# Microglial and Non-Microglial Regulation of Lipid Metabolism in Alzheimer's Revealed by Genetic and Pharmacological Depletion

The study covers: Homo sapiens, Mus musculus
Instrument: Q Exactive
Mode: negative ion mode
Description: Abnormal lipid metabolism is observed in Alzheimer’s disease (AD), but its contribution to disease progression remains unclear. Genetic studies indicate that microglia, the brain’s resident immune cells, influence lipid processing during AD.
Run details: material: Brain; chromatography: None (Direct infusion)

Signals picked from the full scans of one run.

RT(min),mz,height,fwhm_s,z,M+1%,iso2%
3.50,654.557,6.2e3,6,-,-,-
3.50,878.493,5.2e3,5,-,-,-
3.50,833.503,4.7e3,5,-,-,-
3.50,904.594,3.9e3,4,-,-,-
3.50,643.552,3.8e3,3,-,-,-
3.50,573.481,3.1e3,6,-,-,-
3.50,588.473,2.8e3,10,-,-,-
3.50,505.146,2.8e3,9,-,-,-
3.52,563.223,3.3e3,18,-,-,-
3.52,505.202,2.0e3,4,-,-,-
3.52,920.922,3.5e4,2,-,-,-
3.52,952.832,3.3e4,2,-,-,-
3.52,986.912,2.8e4,2,-,-,-
3.52,597.426,2.6e4,2,1,39,-
3.52,854.931,2.2e4,2,-,-,-
3.52,820.929,2.0e4,4,-,-,-
3.52,754.938,1.6e4,2,-,-,-
3.52,970.916,9.0e3,2,-,-,-
3.52,627.529,6.0e3,4,-,-,-
3.52,700.598,4.9e3,4,-,-,-
3.52,625.317,4.7e3,5,-,-,-
3.52,879.522,4.3e3,5,-,-,-
3.52,913.460,3.8e3,7,-,-,-
3.52,535.192,3.6e3,8,-,-,-
3.53,534.237,5.1e3,5,-,-,-
3.54,519.354,3.2e3,9,-,-,-
3.54,576.284,3.0e3,4,-,-,-
3.54,511.192,2.9e3,5,-,-,-
3.56,639.296,3.7e3,8,-,-,-
3.56,522.962,2.6e3,12,-,-,-
3.57,847.641,1.3e5,2,-,-,-
3.57,883.530,1.2e5,2,1,50,-
3.57,826.488,1.2e5,2,1,40,42
3.57,659.536,1.2e5,2,1,41,30
3.57,878.599,1.2e5,2,1,51,11
3.57,906.630,1.2e5,2,1,56,-
3.57,952.832,1.1e5,2,1,19,-
3.57,920.922,1.1e5,2,-,-,-
3.57,744.432,1.1e5,2,1,43,29
3.57,744.552,1.1e5,2,1,41,10
